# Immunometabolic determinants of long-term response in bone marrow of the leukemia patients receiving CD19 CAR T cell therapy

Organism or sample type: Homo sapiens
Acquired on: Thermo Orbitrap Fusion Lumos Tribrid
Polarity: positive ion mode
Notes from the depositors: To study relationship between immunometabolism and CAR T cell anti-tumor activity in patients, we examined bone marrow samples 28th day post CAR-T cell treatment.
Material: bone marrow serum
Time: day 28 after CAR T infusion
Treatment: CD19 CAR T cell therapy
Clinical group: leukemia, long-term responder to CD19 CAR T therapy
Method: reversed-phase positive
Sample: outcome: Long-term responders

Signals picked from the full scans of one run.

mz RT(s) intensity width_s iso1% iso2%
637.4685 737 2.7e6 4 66 -
139.9879 738 5.4e6 21 - -
615.4556 738 3.3e6 4 70 -
593.4423 738 3.1e6 3 87 -
429.3728 738 1.9e6 7 - -
430.3802 738 3.6e6 6 31 -
571.4294 738 2.7e6 3 70 -
735.5177 739 7.2e5 6 - -
549.4160 739 2.4e6 5 55 -
579.4981 739 2.0e6 6 48 -
527.4030 739 1.4e6 3 78 -
561.4876 739 1.1e6 15 46 -
594.5095 739 7.6e5 4 - -
126.1025 741 2.8e6 3 - -
110.0712 741 2.2e6 5 - -
111.0916 741 2.2e6 3 - -
112.0869 741 2.0e6 5 - -
505.3895 741 1.2e6 5 45 -
111.0202 742 3.5e6 12 - -
178.2887 742 2.8e6 3 - -
321.3153 744 8.3e5 3 - -
630.1901 744 9.6e5 3 44 -
586.4377 744 8.4e5 5 - -
1251.3738 747 1.1e6 29 - -
446.3114 747 9.0e5 73 - -
300.1808 752 1.4e6 78 - -
582.5931 753 1.1e6 9 47 -
282.2791 754 7.6e5 10 - -
178.2905 755 2.2e6 7 - -
166.0975 755 7.2e5 40 - -
559.5169 755 1.2e6 12 43 -
266.1655 757 8.0e5 39 - -
178.2871 758 2.4e6 3 - -
1249.3753 759 1.3e6 59 113 -
1220.3439 759 3.5e6 36 - -
599.4647 759 1.6e6 20 45 -
121.1011 759 1.6e6 33 - -
1225.3405 759 1.1e6 36 - -
153.0910 759 1.0e6 31 - -
119.0855 759 9.4e5 27 - -
1149.3230 759 8.3e5 28 - -
861.8455 759 7.2e5 13 - -
279.2318 759 7.2e5 19 - -
397.2205 760 7.3e5 15 - -
1224.3416 761 1.8e6 49 - -
1295.3631 761 1.7e6 32 107 -
1298.3598 761 1.0e6 18 61 -
1221.3445 762 4.8e6 37 88 -
579.4593 762 1.1e6 6 - -
804.8166 762 9.3e5 29 - -
383.1677 762 7.8e5 27 - -
355.1732 762 7.4e5 21 - -
575.4648 762 1.2e6 6 - -
436.2542 762 7.7e5 24 - -
800.3434 762 7.3e5 8 - -
267.1590 762 7.3e5 33 - -
425.1785 762 7.2e5 11 - -
601.4802 763 2.3e6 6 37 -
290.1601 763 1.7e6 29 - -
137.0961 763 1.6e6 45 - -
617.4751 763 1.4e6 9 - -
647.4585 763 1.2e6 11 - -
266.1386 763 1.2e6 32 - -
411.1993 763 1.1e6 28 - -
647.5223 763 1.1e6 6 - -
445.1777 763 1.0e6 25 - -
603.4959 763 1.0e6 13 - -
423.1993 763 8.7e5 20 - -
441.2097 763 8.6e5 26 - -
399.1995 763 7.8e5 26 - -
169.0859 763 1.7e6 26 - -
1294.3626 763 1.6e6 19 - -
1297.3610 763 1.5e6 28 - -
862.8575 763 1.4e6 20 63 -
139.0753 763 1.3e6 33 - -
1148.3237 763 1.3e6 14 - -
111.0804 763 1.0e6 28 - -
839.7825 763 1.0e6 8 - -
834.8269 763 1.0e6 21 70 -
1146.3255 763 9.0e5 19 114 -
109.1012 763 8.5e5 24 - -
109.0648 763 8.2e5 24 - -
155.1066 763 7.5e5 29 - -
409.1836 763 7.4e5 25 - -
918.8835 763 7.4e5 12 58 -
481.2409 763 7.2e5 27 - -
860.8430 764 8.6e5 25 - -
378.2123 764 1.7e6 41 - -
334.1861 764 1.5e6 25 - -
377.1666 764 1.4e6 79 - -
455.2253 764 8.4e5 27 - -
390.2124 765 9.8e5 19 - -
183.1017 765 8.6e5 31 - -
167.1066 765 7.6e5 31 - -
115.0753 765 7.6e5 27 - -
332.1705 765 7.4e5 19 - -
347.2257 766 9.3e5 2 - -
295.1155 767 1.4e6 29 - -
339.1414 767 1.0e6 31 - -
460.2036 767 9.7e5 32 - -
906.2586 768 5.4e6 41 - -
381.1885 768 1.6e6 30 - -
397.1835 768 1.2e6 27 - -
453.2096 768 9.2e5 21 - -
497.2724 768 8.8e5 29 - -
907.2594 768 5.0e6 37 80 47
178.2898 768 2.5e6 2 - -
351.1781 768 1.2e6 14 - -
437.2148 768 8.4e5 28 - -
379.1730 768 7.4e5 33 - -
311.1470 769 1.4e6 21 - -
1073.3084 769 1.0e6 19 105 -
341.1574 769 8.2e5 27 - -
341.1947 769 8.0e5 27 - -
323.1467 770 1.8e6 27 - -
439.2305 770 1.2e6 22 - -
425.2150 770 1.2e6 25 - -
339.1785 770 8.7e5 20 - -
365.1937 770 8.0e5 31 - -
353.1572 770 1.6e6 29 - -
409.2201 770 9.8e5 29 - -
327.1790 770 8.2e5 19 - -
385.1833 770 7.7e5 23 - -
423.2360 770 7.5e5 27 - -
195.1226 771 1.3e6 79 - -
1072.3077 771 8.5e5 20 - -
337.1625 772 1.3e6 28 - -
325.1627 772 9.0e5 36 - -
279.1204 772 8.6e5 28 - -
394.3473 772 7.3e5 3 - -
178.2881 773 2.8e6 2 - -
395.1678 773 7.2e5 25 - -
309.1312 773 1.3e6 27 - -
383.2044 773 1.1e6 31 - -
483.2566 773 8.0e5 24 - -
100.0111 774 2.2e6 11 - -
367.1728 774 1.4e6 29 - -
369.1887 774 1.0e6 16 - -
764.5227 775 1.2e6 9 53 -
740.5224 775 1.2e6 18 54 -
780.5516 775 1.5e6 10 54 -
295.1524 775 9.0e5 22 - -
766.5360 775 8.7e5 11 - -
759.5729 776 3.0e6 13 38 -
178.2884 776 2.8e6 2 - -
220.1333 776 1.6e6 7 - -
810.6006 776 9.2e5 14 - -
827.5988 776 8.2e5 11 - -
130.1590 777 2.7e6 8 - -
784.5850 777 2.1e6 13 57 -
226.9517 777 1.8e6 4 - -
802.5950 777 1.2e6 11 - -
128.1433 777 1.0e6 6 - -
518.3217 777 8.1e5 4 - -
546.3546 777 7.5e5 7 - -
162.9069 777 7.3e5 6 - -
202.2165 778 4.3e6 7 - -
145.1699 778 2.1e6 6 - -
524.3710 778 2.1e6 11 - -
186.2217 778 1.9e6 5 - -
222.1491 778 1.8e6 3 - -
308.1858 778 1.5e6 2 - -
173.2012 778 1.2e6 5 - -
178.1227 778 1.0e6 4 - -
800.5801 778 9.6e5 13 59 -
158.9640 778 8.9e5 5 - -
213.1132 778 8.0e5 10 - -
118.1226 778 7.5e5 9 - -
138.0913 778 4.2e6 4 - -
250.1438 778 3.9e6 2 - -
165.1134 778 2.0e6 4 - -
272.1500 778 1.8e6 2 - -
522.3554 778 1.5e6 6 - -
826.5952 778 1.4e6 11 - -
274.2739 778 1.1e6 2 - -
230.1400 778 1.1e6 2 - -
497.3432 778 1.0e6 7 - -
204.1383 778 8.8e5 3 - -
238.1439 778 8.7e5 8 - -
234.1492 779 2.1e6 2 - -
127.9659 779 1.9e6 7 - -
313.8921 779 2.4e6 4 - -
182.0225 779 2.1e6 5 - -
440.8183 780 4.6e6 5 - -
101.9645 780 4.2e6 3 - -
483.8405 780 4.1e6 5 - -
336.9081 780 4.1e6 4 - -
631.7715 780 3.9e6 6 - -
663.6774 780 3.8e6 6 - -
630.7736 780 3.8e6 6 - -
113.5184 780 3.5e6 5 - -
411.8257 780 3.5e6 5 - -
738.6755 780 3.2e6 3 75 -
226.0123 780 3.2e6 5 - -
372.7945 780 2.9e6 6 - -
560.7546 780 2.6e6 6 - -
120.0255 780 2.4e6 3 - -
740.1738 780 2.4e6 3 106 -
106.5201 780 2.4e6 3 - -
102.9542 780 2.4e6 5 - -
250.8626 780 2.0e6 5 - -
557.7709 780 1.9e6 6 - -
662.6791 780 1.6e6 4 - -
138.9801 780 5.7e6 5 - -
117.9797 780 5.7e6 3 - -
516.7441 780 5.4e6 6 - -
112.5178 780 5.3e6 7 - -
442.8141 780 5.1e6 6 - -
481.8446 780 4.9e6 5 - -
126.9674 780 4.9e6 3 - -
109.5152 780 4.4e6 5 - -
184.0016 780 4.4e6 5 - -
564.7458 780 4.1e6 6 48 -
443.8123 780 3.8e6 6 - -
482.8429 780 3.6e6 6 - -
632.7693 780 3.5e6 6 - -
416.8156 780 3.3e6 6 - -
119.9752 780 3.1e6 3 - -
112.5162 780 2.9e6 5 - -
589.7471 780 2.8e6 5 - -
371.7970 780 2.7e6 7 - -
462.8286 780 2.6e6 3 - -
633.7676 780 2.5e6 6 - -
373.7921 780 2.5e6 5 - -
385.8262 780 2.4e6 6 - -
518.7404 780 2.2e6 5 - -
120.9649 780 2.1e6 5 - -
146.9885 780 2.0e6 5 - -
211.0106 780 1.8e6 6 - -
149.9517 780 1.7e6 3 - -
265.8902 780 1.6e6 8 - -
199.0011 780 1.6e6 5 - -
128.9629 780 1.4e6 4 - -
563.7477 781 5.2e6 6 - -
132.5312 781 5.1e6 5 - -
415.8173 781 4.9e6 6 - -
133.9746 781 4.8e6 4 - -
251.8604 781 4.6e6 5 - -
252.8582 781 4.4e6 5 - -
590.7450 781 4.2e6 5 - -
134.9725 781 4.2e6 7 - -
439.8201 781 3.8e6 4 - -
107.0189 781 3.8e6 4 - -
305.9195 781 3.5e6 6 - -
119.9571 781 3.2e6 5 - -
124.9643 781 3.0e6 3 - -
181.0146 781 3.0e6 4 - -
337.9071 781 2.9e6 7 - -
264.8926 781 2.6e6 7 - -
629.7759 781 2.5e6 5 - -
156.9806 781 2.3e6 5 - -
813.6028 781 2.2e6 6 - -
135.9702 781 1.8e6 5 - -
118.0281 781 1.7e6 7 - -
515.7463 781 3.7e6 5 - -
484.8391 781 2.0e6 5 - -
169.9839 781 1.8e6 5 - -
591.7431 782 4.7e6 5 - -
667.6700 782 4.6e6 5 - -
336.9171 782 2.5e6 3 - -
103.9298 782 8.0e5 5 - -
152.0706 783 2.0e6 8 - -
713.6752 783 1.8e6 6 - -
126.9700 783 1.5e6 7 - -
517.7421 783 5.1e6 6 - -
814.6010 783 2.8e6 6 - -
158.9919 783 2.8e6 8 - -
306.9171 783 2.7e6 7 - -
111.5238 783 2.4e6 7 - -
386.8239 783 2.0e6 6 - -
558.7689 783 1.9e6 6 - -
258.9371 783 1.4e6 6 - -
100.0056 783 1.1e6 4 - -
115.9541 783 8.5e5 5 - -
103.9554 783 7.6e5 7 - -
299.9640 784 1.9e6 4 - -
132.9569 784 1.5e6 6 - -
118.9775 784 1.4e6 7 - -
100.0157 784 4.8e6 6 - -
149.0961 784 3.0e6 6 - -
307.9150 784 2.2e6 10 - -
342.8699 784 1.1e6 6 - -
116.9670 784 9.8e5 5 - -
123.0403 785 2.3e6 8 - -
151.0352 785 3.1e6 5 - -
132.5312 785 2.4e6 3 - -
112.0235 785 8.8e5 3 - -
175.9547 785 8.4e5 10 - -
292.9256 786 1.7e6 4 - -
289.6415 786 8.9e5 4 - -
285.9091 787 1.3e6 9 - -
318.1913 787 9.1e5 8 - -
100.0063 787 8.3e5 4 - -
423.8437 787 2.2e6 5 - -
139.0179 787 2.1e6 7 - -
315.9415 787 2.0e6 4 - -
785.5878 787 1.2e6 10 - -
393.0743 787 1.2e6 5 - -
311.6620 787 1.0e6 6 - -
329.0939 787 1.0e6 3 - -
194.1177 787 9.9e5 8 - -
316.9275 787 8.6e5 6 - -
155.9848 787 7.7e5 3 - -
273.9170 788 3.3e6 4 - -
348.1092 788 2.5e6 7 - -
554.2578 788 1.6e6 7 - -
398.7619 788 1.0e6 6 - -
289.8907 788 9.6e5 2 - -
330.9166 788 9.5e5 5 - -
102.5355 788 9.1e5 5 - -
275.9121 788 8.7e5 4 - -
280.6551 788 8.5e5 3 - -
339.6219 788 2.5e6 6 48 -
701.1883 788 2.3e6 7 - -
140.9617 788 1.4e6 10 - -
319.1092 788 1.3e6 5 - -
318.6097 788 1.2e6 5 - -
276.6334 788 1.1e6 6 - -
181.9884 788 1.1e6 7 - -
393.5732 788 9.9e5 3 63 -
109.5216 788 8.8e5 16 - -
402.0608 788 7.7e5 3 - -
154.0049 788 7.7e5 7 - -
276.6523 789 3.3e6 9 28 -
318.1597 789 2.1e6 6 - -
327.5962 789 1.9e6 5 - -
317.6600 789 1.9e6 6 - -
328.0954 789 1.7e6 6 - -
111.0249 789 1.6e6 2 - -
240.0997 789 1.6e6 7 - -
277.1326 789 1.4e6 6 - -
315.0279 789 1.3e6 6 - -
354.9320 789 1.3e6 14 - -
403.0586 789 1.2e6 5 - -
356.0543 789 1.2e6 7 - -
369.5077 789 1.0e6 3 74 -
339.1229 789 9.7e5 6 - -
598.2651 789 3.7e6 8 - -
580.2922 789 2.9e6 7 33 -
702.1868 789 2.5e6 7 65 -
784.5846 789 2.3e6 14 - -
328.5942 789 2.1e6 6 - -
627.2236 789 1.3e6 4 75 -
355.0564 789 1.1e6 5 - -
760.5757 789 1.1e6 12 - -
526.3001 789 1.1e6 6 - -
810.5997 789 9.8e5 10 - -
277.6315 789 9.2e5 5 - -
396.2186 789 8.4e5 6 - -
515.3132 790 3.6e6 6 53 -
307.1502 790 3.5e6 8 - -
288.1606 790 3.3e6 7 28 -
478.3291 790 2.8e6 10 32 -
552.7586 790 2.5e6 6 - -
112.9668 790 1.5e6 32 - -
826.5954 790 1.3e6 13 54 -
683.2154 790 1.0e6 5 - -
594.2840 790 9.4e5 6 - -
101.5087 791 5.4e6 6 - -
553.2585 791 4.7e6 6 41 -
314.0300 791 2.5e6 7 - -
552.2596 791 2.0e6 7 - -
368.8413 791 1.4e6 3 98 -
701.5590 791 1.1e6 12 - -
316.0252 791 9.4e5 6 - -
759.5721 791 3.7e6 15 - -
306.6536 791 2.5e6 10 - -
295.6483 791 1.9e6 7 - -
126.9718 791 1.7e6 2 - -
802.5947 791 1.4e6 13 - -
318.6592 791 8.3e5 6 - -
184.0735 792 1.8e6 9 - -
354.1126 792 1.4e6 3 - -
110.0084 792 1.4e6 9 - -
289.1770 792 1.1e6 3 - -
524.3707 792 4.7e6 12 39 -
650.4390 792 1.2e6 7 - -
108.0228 792 1.1e6 10 - -
307.6515 792 1.1e6 7 - -
195.9935 793 3.9e6 13 - -
119.0136 793 3.8e6 10 - -
520.3396 793 1.3e6 10 - -
353.6131 793 9.2e5 5 - -
150.9958 793 8.1e5 21 - -
591.2622 793 2.5e6 7 30 -
182.9619 793 1.2e6 20 - -
130.5216 793 1.2e6 8 - -
224.9885 793 8.5e5 6 - -
166.9830 794 7.3e5 19 - -
154.9669 795 2.3e6 18 - -
178.9908 795 1.5e6 19 - -
125.9642 795 1.1e6 32 - -
167.9985 795 1.7e6 26 - -
149.9880 796 2.0e6 15 - -
1017.6840 796 7.7e5 6 - -
540.3042 797 1.0e6 8 - -
126.9719 797 4.9e6 16 - -
150.0142 797 1.1e6 16 - -
132.0036 799 2.0e6 16 - -
173.0302 799 1.1e6 16 - -
